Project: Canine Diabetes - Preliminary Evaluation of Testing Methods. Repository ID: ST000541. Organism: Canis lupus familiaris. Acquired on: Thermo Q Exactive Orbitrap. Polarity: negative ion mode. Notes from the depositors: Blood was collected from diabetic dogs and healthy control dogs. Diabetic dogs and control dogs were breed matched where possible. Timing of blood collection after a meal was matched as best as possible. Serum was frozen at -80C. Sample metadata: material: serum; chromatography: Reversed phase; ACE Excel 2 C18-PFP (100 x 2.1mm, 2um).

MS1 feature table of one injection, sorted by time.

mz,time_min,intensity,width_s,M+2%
286.9531,3.99,3.9e4,6,-
199.8048,4.00,2.9e5,10,-
189.0576,4.00,1.6e5,8,-
222.9914,4.00,1.2e5,14,-
257.8192,4.00,1.2e5,15,-
512.9393,4.00,8.7e4,14,-
238.9871,4.00,6.6e4,13,-
92.0255,4.00,3.5e4,7,-
250.9867,4.01,3.4e5,14,-
318.9441,4.01,3.2e5,17,-
426.0341,4.01,9.3e4,13,-
153.0227,4.01,6.8e4,12,-
266.9815,4.01,5.1e4,14,-
180.9989,4.01,4.8e4,52,-
203.9832,4.01,4.7e4,55,-
162.9884,4.01,4.6e4,140,-
252.9832,4.01,3.7e4,5,-
278.9556,4.01,3.4e4,11,-
160.8421,4.03,3.5e5,15,-
162.8391,4.03,3.1e5,16,-
210.9677,4.03,1.8e5,16,-
412.9409,4.03,1.2e5,19,-
164.8358,4.03,1.0e5,17,-
220.9759,4.03,9.9e4,15,-
332.9006,4.03,6.5e4,17,-
124.9550,4.03,5.8e4,16,-
322.9457,4.03,4.9e4,16,-
468.9492,4.03,3.9e4,9,-
351.8252,4.03,3.4e4,11,-
346.9696,4.03,3.3e4,13,-
254.9813,4.03,3.2e4,9,-
308.9465,4.03,3.1e4,15,-
324.9619,4.04,1.0e5,18,-
506.9217,4.04,9.9e4,13,-
324.9866,4.04,9.5e4,15,-
422.8964,4.04,6.8e4,16,-
352.9820,4.04,6.3e4,10,-
266.9450,4.04,5.9e4,21,-
125.0243,4.04,5.0e4,10,-
259.8157,4.04,4.1e4,10,-
612.9379,4.04,4.1e4,5,-
170.8331,4.04,4.0e4,20,-
193.8155,4.04,3.4e4,6,-
205.8400,4.04,3.3e4,5,-
236.9705,4.04,3.0e4,13,-
108.0210,4.05,2.2e5,16,-
268.9424,4.05,2.1e5,13,-
88.9662,4.05,2.1e5,9,-
203.9731,4.05,9.1e4,16,-
80.9645,4.05,6.3e4,8,-
201.8018,4.05,6.3e4,10,-
248.9417,4.05,5.9e4,16,-
157.9788,4.05,3.8e4,5,-
386.9313,4.05,3.7e4,16,-
349.8278,4.05,3.7e4,10,-
260.9695,4.05,3.1e4,4,-
362.9342,4.07,1.8e5,17,-
89.0750,4.07,8.4e4,6,-
189.2564,4.07,8.2e4,5,-
88.9015,4.07,4.4e4,22,-
110.0325,4.07,3.8e4,13,-
185.0428,4.07,3.3e4,5,-
406.9236,4.08,3.1e5,17,-
302.9593,4.08,6.0e4,14,-
123.0089,4.09,9.9e4,19,-
100.9879,4.11,1.4e5,8,-
164.9476,4.11,3.8e4,17,-
115.0401,4.12,3.3e4,34,-
299.9178,4.13,3.6e4,13,-
344.9253,4.13,3.4e4,8,-
196.9206,4.16,8.9e4,157,-
148.0253,4.16,3.4e4,6,-
260.0232,4.17,1.9e5,10,-
298.9167,4.18,2.9e5,63,-
189.0575,4.18,4.8e4,6,-
188.0928,4.20,6.0e4,7,-
89.0766,4.22,4.9e4,6,-
208.9469,4.22,4.4e4,133,-
89.0751,4.26,9.0e4,17,-
144.9449,4.26,3.3e4,29,-
89.0109,4.28,1.8e5,14,-
142.0510,4.33,6.7e4,7,-
128.0354,4.37,8.9e4,8,-
138.9649,4.37,5.1e4,114,-
330.9233,4.37,4.0e4,112,-
374.9126,4.40,5.1e4,118,-
313.9460,4.40,3.5e4,22,-
302.8982,4.40,3.1e4,31,-
216.0877,4.44,3.6e4,7,-
440.8851,4.45,3.2e4,15,-
92.9277,4.46,3.5e4,83,-
89.0096,4.50,2.2e5,75,-
143.0349,4.54,5.1e4,13,-
424.9202,4.56,6.4e4,117,-
286.9335,4.57,3.8e4,125,-
88.8994,4.58,1.2e5,5,-
202.9694,4.60,5.8e4,119,-
382.0990,4.64,1.6e5,10,-
160.8420,4.65,2.2e5,19,-
178.9577,4.65,8.5e4,281,-
231.9782,4.65,5.3e4,97,-
134.8654,4.65,3.6e4,61,-
89.0770,4.66,4.7e4,9,-
164.8360,4.68,6.1e4,16,-
132.8679,4.68,4.4e4,59,-
131.0350,4.69,3.5e5,6,-
170.8333,4.69,3.2e4,10,-
88.8989,4.71,1.1e5,10,-
344.8798,4.71,5.2e4,113,-
290.9483,4.71,4.8e4,109,-
440.8854,4.72,3.2e4,20,-
84.9903,4.76,1.6e5,366,-
89.0750,4.76,1.3e5,9,-
176.9616,4.77,5.8e4,135,-
263.9392,4.80,3.8e4,92,-
89.0105,4.81,1.8e5,10,-
198.9363,4.81,1.4e5,222,-
284.9176,4.81,6.8e4,122,-
150.9628,4.87,8.9e4,276,-
268.9527,4.88,5.9e4,112,-
117.0557,4.90,1.7e5,7,-
232.0283,4.93,5.9e4,7,-
312.9426,4.95,3.1e5,127,-
89.0098,4.95,2.2e5,19,-
89.0751,4.95,9.3e4,7,-
88.8992,4.96,1.1e5,3,-
117.0190,5.00,3.5e4,19,-
134.9938,5.01,2.7e5,295,-
88.9664,5.09,2.0e5,6,-
530.8801,5.09,4.4e4,102,-
186.9649,5.12,1.8e5,311,-
203.0561,5.12,6.9e4,7,-
328.9076,5.19,4.1e4,117,-
88.8990,5.20,1.0e5,6,-
88.9653,5.22,2.2e5,50,-
256.9552,5.22,5.5e4,109,-
252.9837,5.23,3.2e4,18,-
240.9105,5.24,9.2e4,199,-
117.0558,5.29,5.0e4,9,-
312.8953,5.29,4.2e4,104,-
208.9170,5.30,5.5e4,197,-
111.9734,5.30,4.4e4,121,-
235.0822,5.37,2.0e5,8,-
352.9310,5.37,4.5e4,100,-
153.0228,5.39,1.1e5,14,-
224.9628,5.39,7.4e4,187,-
246.9704,5.39,5.4e4,109,-
120.0019,5.39,3.4e4,57,-
128.9805,5.41,1.2e5,116,-
176.9360,5.41,7.7e4,334,-
290.9331,5.45,3.2e4,60,-
222.9470,5.46,9.1e4,256,-
340.9373,5.52,4.0e4,90,-
228.9600,5.53,3.8e5,310,-
89.0098,5.53,2.2e5,46,-
89.0750,5.53,1.5e5,5,-
88.8992,5.54,1.3e5,5,-
418.9030,5.55,2.2e5,126,-
88.9655,5.57,2.2e5,42,-
100.9879,5.58,1.6e5,108,-
222.0407,5.59,6.4e4,6,-
220.0648,5.61,3.3e5,9,-
221.0681,5.65,3.1e4,8,-
356.0848,5.69,2.4e5,6,-
89.0751,5.69,1.2e5,8,-
266.0894,5.69,1.1e5,6,-
402.0901,5.69,8.7e4,6,-
364.0690,5.69,3.6e4,6,-
134.0472,5.70,3.3e5,7,-
380.0821,5.70,5.7e4,6,-
88.9011,5.74,5.9e4,14,-
159.0423,5.74,4.2e4,9,-
185.0430,5.75,4.4e4,6,-
129.0194,5.75,3.6e4,14,-
117.0557,5.77,4.2e5,5,-
92.0251,5.82,7.2e4,10,-
148.9440,5.83,5.0e4,192,-
288.0523,5.85,4.2e4,5,-
255.8219,5.85,3.6e4,9,-
299.9177,5.86,3.1e4,12,-
264.0546,5.88,1.2e5,7,-
245.1142,5.88,6.6e4,5,-
210.9723,5.88,3.6e4,7,-
273.1456,5.90,3.5e4,5,-
201.0404,5.92,7.6e4,13,-
265.0000,5.92,3.0e4,10,-
291.0035,5.94,5.0e4,6,-
185.0431,5.96,3.2e5,6,-
229.0328,5.96,1.4e5,6,-
247.0131,5.96,1.2e5,6,-
115.0401,5.96,7.5e4,7,-
89.0769,5.96,4.8e4,6,-
155.0184,5.96,4.7e4,11,-
253.0305,5.96,3.3e4,6,-
161.0456,5.97,9.8e4,7,-
175.0142,5.97,7.5e4,6,-
189.9993,5.97,5.8e4,48,-
174.0044,5.97,5.6e4,39,-
211.9812,5.97,5.4e4,60,-
71.0495,5.97,5.4e4,6,-
315.0014,5.97,3.5e4,5,-
100.9879,5.98,9.1e4,6,-
89.0749,5.98,5.9e4,8,-
316.0782,6.00,6.5e4,4,-
92.0250,6.01,1.3e5,10,-
100.9879,6.05,8.3e4,8,-
149.0091,6.05,7.1e4,47,-
313.0973,6.06,5.4e4,3,-
180.8996,6.06,4.2e4,124,-
148.0252,6.08,1.3e5,63,-
246.0730,6.09,2.9e5,3,-
282.0496,6.09,1.3e5,3,-
87.0195,6.09,3.4e4,7,-
313.0790,6.10,3.5e5,3,-
208.0648,6.10,3.5e5,6,-
379.0506,6.10,2.9e5,3,-
397.0312,6.10,2.0e5,4,-
131.0350,6.10,1.8e5,5,-
269.0896,6.10,1.8e5,3,-
325.0321,6.10,1.2e5,4,-
403.0486,6.10,9.6e4,3,-
365.0506,6.10,8.3e4,3,-
368.0843,6.10,7.9e4,3,-
381.0675,6.10,6.7e4,3,-
311.0631,6.10,5.7e4,2,-
441.0212,6.10,5.0e4,3,-
327.0294,6.10,4.2e4,3,-
230.9557,6.10,3.7e4,12,-
447.0385,6.10,3.2e4,3,-
135.0308,6.12,2.8e5,4,-
146.0097,6.12,1.1e5,53,-
218.0127,6.12,7.1e4,4,-
413.0029,6.12,4.0e4,2,-
130.0510,6.12,3.1e4,6,-
231.0257,6.13,4.9e4,55,-
160.0253,6.14,6.6e4,34,-
304.9144,6.14,5.4e4,126,-
89.0102,6.16,1.3e5,17,-
310.9319,6.16,3.6e4,42,-
79.9566,6.17,7.7e4,3,-
92.0067,6.20,1.7e5,179,-
181.0368,6.20,1.5e5,3,-
142.0874,6.20,8.6e4,5,-
115.9990,6.20,8.2e4,69,-
88.8990,6.20,7.7e4,3,-
89.0749,6.20,7.0e4,5,-
277.0861,6.20,5.1e4,3,-
159.0663,6.21,1.8e5,4,-
169.0983,6.21,1.2e5,5,-
97.0655,6.21,4.0e4,3,-
338.9900,6.22,5.7e4,8,-
294.0296,6.24,4.3e5,5,-
372.0796,6.24,3.9e5,3,-
328.0900,6.24,3.7e5,3,-
170.0919,6.24,2.6e5,4,-
502.0886,6.24,2.0e5,3,-
132.9951,6.24,1.6e5,5,-
316.0670,6.24,1.5e5,4,72
180.0667,6.24,1.5e5,5,-
350.0719,6.24,1.4e5,3,-
97.0040,6.24,1.2e5,8,-
300.0472,6.24,1.2e5,5,-
117.0194,6.24,9.8e4,8,-
144.0303,6.24,9.7e4,65,-
210.9727,6.24,9.6e4,5,-
310.0022,6.24,8.9e4,6,-
226.0724,6.24,8.5e4,4,-
127.9993,6.24,7.6e4,40,-
338.0189,6.24,7.0e4,5,-
208.0618,6.24,6.2e4,4,-
238.0794,6.24,4.9e4,4,-
318.0103,6.24,3.7e4,5,-
131.9987,6.24,3.6e4,5,-
284.0007,6.24,3.5e4,5,-
429.0755,6.24,3.5e4,3,-
217.0721,6.24,3.3e4,2,-
103.0035,6.25,4.2e5,60,-
79.9567,6.25,3.7e5,5,-
114.0196,6.25,2.7e5,91,-
138.0309,6.25,2.1e5,35,-
112.0040,6.25,2.1e5,65,-
276.9552,6.25,2.0e5,7,49
204.9809,6.25,1.8e5,6,-
148.9545,6.25,1.7e5,6,-
188.9864,6.25,1.5e5,8,-
157.0254,6.25,1.5e5,72,-
124.0159,6.25,1.5e5,7,-
280.9973,6.25,1.4e5,4,-
221.9407,6.25,1.2e5,8,-
169.0255,6.25,1.2e5,60,-
171.0412,6.25,1.1e5,66,-
436.9344,6.25,1.1e5,8,-
142.0146,6.25,1.0e5,55,-
158.0094,6.25,9.7e4,39,-
126.0198,6.25,9.0e4,69,-
100.9879,6.25,8.9e4,11,-
155.0099,6.25,8.8e4,40,-
362.0167,6.25,7.7e4,6,-
468.0282,6.25,7.6e4,5,-
201.0152,6.25,7.5e4,46,-
288.0729,6.25,4.3e4,5,-
276.0481,6.25,4.0e4,6,-
147.0452,6.25,4.0e4,3,-
307.9858,6.25,3.9e4,5,-
126.9050,6.25,3.4e4,5,-
254.0416,6.25,3.2e4,7,-
204.0149,6.25,3.1e4,33,-
676.9824,6.25,3.0e4,7,-
348.9549,6.26,1.7e5,9,-
439.0012,6.26,1.5e5,5,-
139.0393,6.26,1.3e5,5,-
234.9914,6.26,1.3e5,6,-
187.0360,6.26,9.8e4,47,-
354.9715,6.26,9.3e4,9,-
392.9449,6.26,8.4e4,7,-
240.9788,6.26,7.8e4,6,-
442.9513,6.26,7.1e4,9,-
303.9742,6.26,7.1e4,7,-
266.9447,6.26,6.9e4,6,-
115.0149,6.26,6.9e4,105,-
208.9761,6.26,5.7e4,6,-
123.0083,6.26,5.0e4,9,-
185.0202,6.26,5.0e4,29,-
80.9644,6.26,3.7e4,5,-
358.9695,6.26,3.7e4,5,-
124.0040,6.26,3.2e4,15,-
484.0591,6.26,3.0e4,4,-
84.0087,6.28,4.4e5,75,-
341.9899,6.28,3.9e4,8,-
288.9496,6.28,3.7e4,6,-
187.0610,6.28,3.6e4,3,-
246.0981,6.29,8.5e4,3,-
398.9614,6.29,3.3e4,8,-
548.9119,6.29,3.1e4,5,-
203.0021,6.30,1.9e5,6,-
141.0194,6.30,1.4e5,4,-
139.0150,6.30,1.0e5,63,-
347.0982,6.31,2.1e5,3,-
132.0303,6.31,1.6e5,84,-
88.9658,6.31,1.1e5,18,-
337.0694,6.31,6.8e4,3,-
307.0515,6.31,4.1e4,3,-
118.0146,6.33,1.9e5,99,-
137.0357,6.33,1.4e5,91,-
315.0835,6.33,1.4e5,3,-
103.0147,6.34,1.3e5,104,-
206.9966,6.34,6.3e4,7,-
89.0749,6.34,3.8e4,16,-
290.0548,6.36,4.1e5,3,-
390.0791,6.36,2.5e5,3,-
254.0782,6.36,2.4e5,3,-
368.0710,6.36,2.3e5,3,-
164.0353,6.37,5.4e4,4,-
89.0763,6.37,4.9e4,8,-
326.1243,6.37,3.9e4,4,-
159.0775,6.38,9.4e4,4,-
116.0717,6.38,9.1e4,4,-
307.9903,6.38,7.1e4,5,-
377.0660,6.40,9.1e4,3,-
278.0646,6.40,8.5e4,3,-
196.9207,6.40,4.3e4,34,-
220.9757,6.40,3.3e4,5,-
161.0456,6.41,2.2e5,4,-
220.0650,6.41,7.7e4,5,-
186.0770,6.41,3.5e4,11,-
156.0667,6.45,8.3e4,17,-
144.9230,6.45,4.1e4,49,-
202.0179,6.47,1.5e5,3,-
294.0654,6.47,6.7e4,3,-
155.9915,6.47,5.9e4,104,-
218.0127,6.47,3.2e4,6,-
102.0195,6.48,1.3e5,84,-
153.0306,6.48,1.0e5,69,-
86.0244,6.48,6.9e4,82,-
87.0195,6.48,6.2e4,4,-
215.0316,6.48,5.3e4,79,-
242.0418,6.48,5.2e4,59,-
109.0042,6.48,4.0e4,58,-
282.0497,6.49,3.8e5,3,-
275.0653,6.49,2.6e5,3,-
337.0355,6.49,7.9e4,3,-
236.0565,6.49,7.7e4,3,-
209.0932,6.49,6.1e4,3,-
258.0374,6.49,3.4e4,5,-
249.0073,6.51,3.1e5,4,-
173.0455,6.51,2.3e5,4,-
144.0456,6.51,6.1e4,5,-
239.0786,6.52,3.1e4,3,-
88.9657,6.54,9.3e4,15,-
145.0255,6.55,4.0e4,70,-
183.0411,6.55,3.9e4,59,-
226.0470,6.55,3.3e4,50,-
198.0521,6.55,3.2e4,67,-
161.0820,6.56,1.9e5,4,-
161.0457,6.56,1.3e5,5,-
283.0684,6.56,6.2e4,4,-
205.0718,6.56,5.7e4,3,-
230.0500,6.56,4.2e4,3,-
199.9813,6.58,5.2e4,94,-
293.0546,6.59,1.0e5,3,-
